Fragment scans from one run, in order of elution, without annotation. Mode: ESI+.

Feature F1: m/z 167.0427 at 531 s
109.0711 11
120.0775 9
120.9786 7
121.0727 10
132.9925 16
133.0144 68
136.0779 11
138.9841 9
149.0438 28
150.0467 12
151.0240 100
151.0497 13
152.0258 10
153.0220 11
157.0004 12

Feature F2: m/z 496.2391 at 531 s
130.0639 100
131.0664 13
132.0811 6
133.0807 6
153.0635 8
155.0801 4
183.1528 4
211.1415 16
266.1113 7
284.1389 90
285.1450 20

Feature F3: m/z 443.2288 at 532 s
233.1249 100
234.1275 11
251.1353 36

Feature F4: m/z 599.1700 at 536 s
226.0235 5
301.0725 40
302.0706 6
303.0690 5
319.0860 5
321.0773 4
321.1310 100
322.1380 15
323.1296 4
371.0689 9

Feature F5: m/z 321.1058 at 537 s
99.0556 19
119.0874 19
136.0604 100
137.0631 20
140.0843 23
149.0643 14
153.0947 17
154.9850 16
160.0492 18
187.0558 30
191.1561 14
202.1131 20
204.1208 42
235.1148 16
237.1326 14
246.1795 28
248.1976 17
264.1026 16
300.7415 24
301.7439 19
310.1984 20
319.1069 18

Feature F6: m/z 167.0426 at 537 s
103.0571 8
114.9866 9
116.0031 9
117.9868 10
122.0062 8
122.9950 8
131.0301 7
133.0123 60
134.0132 14
136.1153 13
149.0439 20
150.0667 8
150.9804 8
151.0245 100
152.0176 11
153.0252 32
157.0014 7

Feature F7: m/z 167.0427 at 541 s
105.0671 7
107.0056 10
115.0019 13
120.0774 11
122.0461 8
122.9558 7
132.0099 10
133.0137 44
134.0136 15
149.0454 13
149.1072 8
150.0948 6
151.0239 100
151.0938 7
152.0211 27
153.0259 12

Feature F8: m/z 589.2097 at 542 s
127.1111 8
130.0657 12
184.0803 7
227.0079 6
252.1591 7
258.0926 6
267.1287 7
301.0764 8
304.0378 7
304.0712 7
306.0852 7
306.1190 100
307.1229 16
307.1555 6
308.1143 6
309.1652 7
319.0977 20
321.1001 7
321.1274 8
352.0981 12
381.0537 9
586.0477 7

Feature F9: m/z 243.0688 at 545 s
103.0539 5
130.0649 6
145.0753 11
170.0706 22
172.0857 100
173.0894 10
190.0948 5
197.1282 9
198.0649 75
199.0684 10
200.0796 12
216.0760 84
217.0791 10

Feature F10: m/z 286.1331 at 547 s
103.0828 4
130.0657 100
131.0676 9
144.0469 10
151.0411 4
169.0731 6
170.0571 7
172.0724 4
195.0864 4
208.0062 5
224.0831 17
239.0874 8
240.0811 7
241.0801 7
259.1632 4
267.0860 63
268.0831 7
269.1316 4

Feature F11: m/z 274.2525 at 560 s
106.0865 29
109.0703 19
117.0728 15
120.0997 15
121.1073 15
130.0637 19
137.0997 10
139.0799 13
184.0725 15
186.9888 11
187.0259 13
204.9859 12
206.1261 11
212.2387 13
214.1421 11
218.7737 12
230.2486 36
255.2943 11
256.2607 100
257.2632 41
269.1940 11
272.2608 16

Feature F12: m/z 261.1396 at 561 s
103.0529 9
105.0704 7
113.0342 6
114.0438 4
120.0804 100
121.0854 8
129.0699 5
132.0799 5
188.1427 33
189.1447 6
216.1382 11

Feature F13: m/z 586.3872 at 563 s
166.0594 4
181.0216 4
235.1182 100
236.1216 15
237.1347 6
333.0896 4
558.0126 5
569.4090 22
570.4057 9

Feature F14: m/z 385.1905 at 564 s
138.0545 35
140.0688 31
151.0758 31
151.1144 34
160.0689 34
165.0056 33
168.0145 33
176.1154 37
181.0225 100
193.1446 51
202.9368 32
209.0815 37
211.0206 33
223.0032 35
227.1722 45
231.1244 34
233.1107 35
240.1753 46
252.0684 35
335.1282 40
382.3211 40
383.2369 47

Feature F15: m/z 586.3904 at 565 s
110.0695 16
142.1283 7
166.0581 5
177.1616 6
181.0204 5
219.1225 6
235.1179 100
236.1199 14
237.1353 18
473.3926 8
558.0162 15
559.0124 5
568.4205 5
569.3994 12

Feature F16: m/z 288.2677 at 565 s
102.0580 59
106.0852 100
109.0607 45
110.0565 67
116.0681 50
119.0872 46
120.0770 63
130.0654 45
153.9694 39
156.1117 39
157.1511 38
163.0885 42
173.0277 47
179.0022 40
210.2222 49
227.2034 39
243.1593 39
247.0646 38
252.9420 48
255.0870 39
261.1327 38
270.2790 59

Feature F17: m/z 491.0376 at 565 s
115.0785 15
155.0718 8
161.0794 8
175.9616 9
189.0649 8
199.0639 8
247.0975 9
258.1244 8
261.1511 8
265.1066 8
265.1597 9
278.1352 9
290.0800 9
295.1521 10
354.1520 8
369.2704 8
370.1194 8
427.3291 9
444.3514 100
445.3587 25
446.3469 24
489.4090 76

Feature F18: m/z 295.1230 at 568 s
103.0550 17
120.0805 100
121.0829 21
123.0785 8
130.0650 11
144.0441 7
144.0829 6
151.1096 7
161.0171 6
165.1254 7
183.0898 7
190.0706 7
194.0840 6
207.0065 6
210.9198 7
222.1251 39
246.0070 7
249.1572 7
254.1311 11
258.0583 6
267.1507 10
268.1510 6

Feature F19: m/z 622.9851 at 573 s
125.9913 6
269.9359 5
287.9458 5
289.9432 8
291.9378 5
311.9475 5
331.9537 11
351.9599 9
353.9575 6
393.9699 27
395.9624 6
413.9758 17
415.9732 13
455.9860 22
457.9818 5
475.9930 27
477.9883 39
478.9887 6
540.0052 100
541.0066 14
558.0145 33
559.0153 5

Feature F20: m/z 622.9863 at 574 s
289.9413 6
290.9250 5
329.9556 5
331.9533 12
351.9593 11
353.9559 7
393.9710 24
411.9770 5
413.9764 14
415.9716 15
455.9873 21
457.9809 6
475.9955 23
477.9895 41
478.9886 5
540.0072 100
541.0098 13
558.0175 38

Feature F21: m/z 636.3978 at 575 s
121.1002 25
159.0774 28
177.0647 19
197.0421 27
212.1239 40
234.0194 21
257.1388 22
280.1850 22
285.1337 100
308.1833 18
342.0650 19
371.2001 18
382.9964 24
394.0197 19
404.0161 23
412.2729 19
445.1501 20
447.2798 18
453.1187 28
459.6947 22
577.7299 21
619.4143 20

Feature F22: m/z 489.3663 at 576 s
135.0810 10
136.0590 4
137.0515 7
153.0104 5
153.0946 5
173.1230 5
197.0661 5
217.1568 5
221.9197 6
231.1572 5
248.1587 5
249.0452 5
266.1058 5
273.1035 4
350.2332 8
390.2853 6
426.3397 9
444.3501 100
445.3514 31
446.3495 6
451.1544 5
486.3254 6

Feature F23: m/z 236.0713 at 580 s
101.0580 8
107.0428 9
117.0571 10
125.0197 6
132.0451 5
154.0744 5
155.0644 6
164.0162 5
165.0671 19
167.0745 6
173.0512 6
174.8924 6
182.0951 6
191.0720 9
192.0809 26
195.0300 7
195.0644 7
209.0752 8
210.0891 40
220.0753 100
230.0029 6
236.0685 5

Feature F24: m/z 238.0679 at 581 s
107.0624 9
147.0871 5
149.0314 8
165.0692 13
166.0777 11
167.0815 5
171.0046 5
177.0608 11
178.0736 6
179.1052 5
180.0778 7
192.0783 47
195.0632 5
197.0200 5
197.0823 5
203.0586 6
209.0885 6
210.0868 31
211.0916 8
219.0762 5
220.0742 100
221.0721 7

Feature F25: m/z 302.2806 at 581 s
115.0716 60
131.0553 60
133.0188 43
136.0697 57
142.0104 46
149.1311 46
153.0058 47
154.0499 56
177.1179 43
196.1369 48
204.0878 46
207.1385 41
220.9791 60
222.0821 45
225.1122 55
227.0466 57
249.1125 100
254.9947 56
255.2429 41
257.1724 40
285.2938 59
300.2456 68

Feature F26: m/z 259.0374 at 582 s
115.0659 5
122.1001 6
133.1004 6
144.0728 6
156.0744 5
156.9662 6
158.0926 9
170.0559 5
183.1048 6
192.0921 5
200.1176 7
209.0300 7
210.9110 6
222.8501 5
225.0426 100
225.0790 7
226.0154 7
226.0439 8
227.0196 10
241.0453 6
244.1230 8
245.1234 5

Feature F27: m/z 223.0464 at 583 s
97.0648 40
105.0720 53
126.0622 46
128.0614 44
137.1306 52
150.1272 38
155.9859 42
165.0161 78
169.0331 36
181.0190 52
181.0976 41
181.1635 59
191.0230 60
192.9757 37
196.9805 62
199.0434 44
202.9621 75
203.1255 50
207.0082 39
207.0321 49
208.0840 43
209.0115 100

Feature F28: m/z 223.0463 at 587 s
95.0830 19
105.0700 20
116.9741 14
119.0486 19
136.9584 15
143.0709 14
151.0786 18
158.0821 13
162.9529 14
163.1487 15
177.1388 15
181.0207 14
181.0957 30
191.0023 41
192.0040 15
194.1083 14
207.0295 100
208.8528 19
209.0152 63
210.0147 13
211.0106 24
212.9442 13

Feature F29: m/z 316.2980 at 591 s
100.0381 36
106.0820 41
112.0704 37
115.0600 35
117.9892 46
123.0848 43
139.0065 36
144.0421 35
147.1091 34
161.0679 54
166.0816 50
183.7803 48
185.1067 77
211.1054 59
223.0671 39
223.1972 39
226.0389 35
227.0833 46
233.8536 33
279.2774 39
281.1099 45
298.3064 100

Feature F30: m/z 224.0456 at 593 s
95.0892 15
117.0679 14
169.0373 17
177.0345 21
180.9799 20
191.9833 14
198.1054 14
205.1345 16
207.0055 16
207.0309 100
209.0089 72
211.0054 54

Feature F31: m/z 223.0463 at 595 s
134.0951 17
135.0468 12
137.1074 13
147.0725 13
147.1135 19
164.0872 16
165.0131 15
167.0497 15
169.0375 17
177.1375 13
180.0834 17
190.9991 38
192.0014 34
196.9703 14
202.9673 15
205.1317 17
207.0333 37
208.0305 40
209.0125 100
210.0113 23
220.9764 15

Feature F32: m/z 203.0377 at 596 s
109.0074 6
110.0137 8
125.0068 21
141.1252 6
142.0765 8
148.9649 7
154.0709 8
164.9464 8
169.0091 6
170.0759 8
178.0800 6
184.0346 9
185.0391 58
185.0944 5
185.9294 6
186.0482 100
186.9951 7
187.0554 30

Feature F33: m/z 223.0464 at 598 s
115.9669 16
128.0640 34
135.0806 13
149.0932 21
162.9768 13
166.1288 15
178.1505 20
181.1188 19
190.9975 39
197.1037 15
203.0343 16
207.0339 57
209.0107 100

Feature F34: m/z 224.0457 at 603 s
95.0805 11
97.1023 18
120.9773 10
132.9639 11
153.0240 11
165.0000 11
167.0744 12
169.0316 11
170.0346 11
171.0414 10
179.1154 14
189.1709 9
190.9995 49
192.0004 17
196.9732 26
197.0177 10
198.9926 9
207.0318 75
207.0769 10
208.0322 23
208.8883 12
209.0121 100

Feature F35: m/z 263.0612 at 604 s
190.0630 6
217.0761 16
245.0703 100
246.0723 18

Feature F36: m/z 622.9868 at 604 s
287.9460 4
289.9427 5
311.9469 5
331.9530 10
351.9596 9
373.9633 6
393.9698 25
395.9661 5
413.9774 13
415.9725 13
455.9884 14
457.9838 6
475.9935 24
477.9866 37
540.0045 100
541.0106 14
558.0160 33
559.0177 5

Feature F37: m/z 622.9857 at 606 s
248.9799 5
287.9447 5
289.9427 6
291.9407 6
331.9529 15
351.9602 7
373.9626 5
393.9679 24
395.9630 6
413.9767 15
415.9692 15
455.9848 23
457.9854 7
475.9927 27
477.9891 37
478.9864 4
540.0055 100
541.0067 12
558.0145 37
559.0164 4

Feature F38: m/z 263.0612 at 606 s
190.0624 8
216.0801 8
217.0762 26
233.1057 4
243.0934 21
245.0693 100
246.0705 14
261.0969 21

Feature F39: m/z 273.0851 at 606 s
118.0661 6
128.0518 100
129.0518 5
156.0480 84
157.0502 6
158.0565 5
162.0374 11
195.1380 7
206.0715 5
226.2502 10
239.1187 4
243.0214 5

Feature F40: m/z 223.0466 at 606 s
105.0679 11
135.0817 10
149.0440 10
159.9450 9
163.9724 9
164.1097 9
169.0393 14
172.0085 11
176.9741 10
178.1398 9
183.9323 9
187.1031 11
190.9997 62
191.9974 21
207.0292 63
208.0314 28
209.0123 100
210.0140 22
212.9991 12
214.9853 25
215.0212 18
216.9866 10

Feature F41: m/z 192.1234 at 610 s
107.0469 7
108.0508 9
109.0634 6
118.0639 7
119.0489 100
122.0789 9
126.0920 8
127.0903 5
135.0382 12
138.9561 5
148.0671 5
148.9600 5
149.0537 7
149.0854 6
149.9671 7
154.9490 5
162.0517 7
164.0668 5
172.9496 6
174.9739 8
180.1015 7
185.0668 6

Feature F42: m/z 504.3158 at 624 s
101.0961 7
109.0616 8
126.0369 8
136.0138 9
137.0921 7
147.0846 7
153.0416 73
154.0238 28
193.1284 7
246.1004 7
334.3049 7
335.2872 20
336.2925 7
426.3160 14
444.3315 14
459.3384 8
469.3149 16
470.3057 11
471.3258 7
487.3257 100
488.3338 34
489.3333 9

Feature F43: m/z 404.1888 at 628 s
175.0147 65
193.0261 8
227.0464 6
231.0798 11
275.0661 16
310.3087 5
331.1299 100
332.1315 13
387.1929 15

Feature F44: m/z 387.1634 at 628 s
147.1153 5
175.0151 100
176.0180 6
181.0280 5
193.0263 11
227.0484 5
231.0762 10
275.0667 12
331.1298 46
332.1331 10

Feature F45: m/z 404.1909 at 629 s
97.0635 7
113.0955 7
116.9845 6
153.1165 7
175.0147 66
192.9024 7
193.0293 13
225.0473 8
231.0797 27
260.1159 6
261.1596 7
263.0779 7
293.0688 7
301.1272 6
310.3083 23
319.1398 6
331.1300 100
331.2647 7
332.1356 17
333.1409 6
362.1607 8
369.3048 7

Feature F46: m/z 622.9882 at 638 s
125.9904 7
269.9382 14
287.9505 8
289.9453 7
290.9272 9
291.9359 5
311.9568 6
329.9568 6
331.9518 14
351.9614 15
353.9599 6
393.9708 24
413.9812 20
415.9743 17
455.9860 24
457.9835 5
475.9943 25
477.9913 52
478.9931 5
540.0073 100
541.0084 9
558.0170 34

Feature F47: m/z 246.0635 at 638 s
95.0487 8
109.1021 9
119.0886 8
122.1015 9
136.0595 24
137.0488 14
138.0110 7
138.0462 11
144.0505 56
156.9938 9
171.0673 100
172.0764 17
173.0778 15
192.0236 9
197.0653 7
198.0737 47
200.0966 17
216.0358 16
216.0857 29
217.0900 9
230.0485 12
231.0609 15

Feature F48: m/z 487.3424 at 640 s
135.0757 4
136.0611 100
137.0458 22
335.2867 10

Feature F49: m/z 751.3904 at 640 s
335.2240 9
337.2284 11
339.2157 6
437.1945 100
438.1925 22

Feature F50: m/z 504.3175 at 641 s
107.0867 13
109.0576 7
121.0994 9
123.1225 7
135.1144 6
138.0481 7
153.0398 100
154.0414 10
156.9516 8
166.1784 6
200.0493 6
212.1558 6
251.2001 8
275.1217 6
317.2738 10
335.2845 17
336.0632 7
352.3299 12
370.0938 6
437.2187 7
458.2125 6
488.3090 6

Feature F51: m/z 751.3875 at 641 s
335.2242 5
337.2291 5
338.2729 4
437.1944 100
438.1801 19
438.2061 20

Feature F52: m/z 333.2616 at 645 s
95.0513 6
95.0852 7
119.0393 8
149.0603 13
157.0645 6
169.1247 7
175.9680 6
207.0320 17
223.0628 50
224.0600 9
225.0420 100
226.0379 26
227.0263 8
230.0197 5
263.2275 7
266.0143 6
276.0912 6
283.0262 12
299.0615 44
300.0589 16
331.1765 8
331.2113 6

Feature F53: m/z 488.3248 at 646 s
137.0450 100
138.0479 9
335.2933 4
471.3316 41
472.3322 12

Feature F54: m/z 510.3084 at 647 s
137.1365 32
140.0334 34
159.0256 100
162.1280 34
171.0546 38
191.1163 27
197.0814 33
198.1451 27
215.1195 32
228.1946 53
251.2377 28
281.1251 29
309.1667 29
310.1220 27
374.2993 34
414.3677 52
463.3260 30
475.3379 29
490.2158 30
491.2691 28
507.3024 30
508.2025 30

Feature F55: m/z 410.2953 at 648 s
123.0813 49
139.1122 31
147.1134 32
167.0749 28
172.0118 29
179.1422 32
192.9827 28
194.0214 31
201.0909 33
213.1598 32
217.1161 47
219.1008 64
222.1787 33
228.9893 37
252.1627 57
261.1446 32
331.0973 36
332.2117 34
333.2843 33
351.2497 56
351.2917 40
408.2977 100

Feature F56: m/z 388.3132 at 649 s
95.0896 75
97.0665 53
107.0875 47
109.0589 56
119.0878 47
121.1095 61
122.1036 53
123.1168 63
135.1163 100
147.1112 51
175.1513 90
193.1508 52
197.1515 54
225.0395 78
226.0410 55
275.1716 56
315.2495 88
329.2599 53
333.2841 66
336.3016 49
352.2687 49
355.0753 51

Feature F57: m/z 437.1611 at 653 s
119.0878 67
122.0865 65
133.0830 55
155.0731 76
165.0715 57
173.0054 54
175.9686 69
183.1102 57
222.1296 54
231.0517 86
261.1410 98
267.1786 55
269.0254 56
274.1211 72
291.1119 95
310.3344 54
325.1866 57
389.0538 59
389.1903 100
391.1881 66
404.2632 57
434.2044 69

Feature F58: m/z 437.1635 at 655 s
103.1223 43
109.0954 82
128.1128 56
141.1285 38
149.0267 33
163.9907 45
169.0178 34
176.9714 37
190.0158 40
239.1213 45
246.0907 36
295.1447 38
297.1353 44
299.1993 41
322.2480 38
325.3208 34
342.0210 37
352.0931 55
390.0408 35
390.1810 100
390.2513 42
434.3208 56

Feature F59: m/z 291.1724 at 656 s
97.0611 4
121.1020 8
122.0843 4
129.0679 5
131.0827 6
133.0934 6
141.9402 5
151.1101 4
158.1050 7
186.0901 4
186.9939 4
192.1111 5
231.1168 5
231.1412 5
233.1527 33
249.1857 100
250.1908 32
251.1942 8

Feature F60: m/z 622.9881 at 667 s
125.9901 5
248.9810 5
269.9369 5
287.9492 7
290.9244 5
331.9559 12
333.9495 6
351.9583 14
353.9530 9
393.9685 26
413.9784 19
415.9712 13
455.9877 15
457.9819 8
475.9914 22
477.9876 38
478.9912 5
540.0056 100
541.0072 10
558.0170 29
559.0210 5
602.0267 5

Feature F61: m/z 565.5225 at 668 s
133.0776 5
138.1373 6
155.1346 4
209.1208 5
219.0323 5
222.9726 4
240.2136 4
259.1184 6
265.1361 7
281.2938 43
282.2777 99
283.2828 13
299.3025 24
300.3133 6
309.3229 11
310.2771 5
310.3102 100
311.3173 15
327.3357 14
428.3809 5
509.2808 5
563.3592 5

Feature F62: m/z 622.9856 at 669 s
125.9902 4
287.9440 5
289.9494 6
292.9226 4
311.9449 4
329.9587 6
331.9547 11
351.9599 11
373.9651 5
391.9741 5
393.9727 25
395.9673 5
413.9731 17
415.9719 15
455.9858 19
456.9817 4
457.9830 8
475.9933 23
477.9879 40
540.0047 100
541.0057 11
558.0131 26

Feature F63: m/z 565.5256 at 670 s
144.9861 4
177.0870 5
281.2040 6
281.2889 16
282.2781 100
283.2836 18
299.3100 19
301.3116 4
309.3269 29
310.3080 99
311.3153 22
320.2078 5
327.3358 17
328.3439 5
519.2435 5

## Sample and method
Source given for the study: Colostethus panamansis
Instrument: maXis
Study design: Bacterial isolates cultured from the skin of Panamanian rocket frogs were extracted and profiled by LC-MS/MS to map metabolites onto a 3D frog model. Isolates come from dorsal and ventral body regions of four frogs. Controls include an R2A medium blank and pure compounds.
Sample: medium: R2A broth; extract: ethyl acetate; setting: dorsal skin
Title: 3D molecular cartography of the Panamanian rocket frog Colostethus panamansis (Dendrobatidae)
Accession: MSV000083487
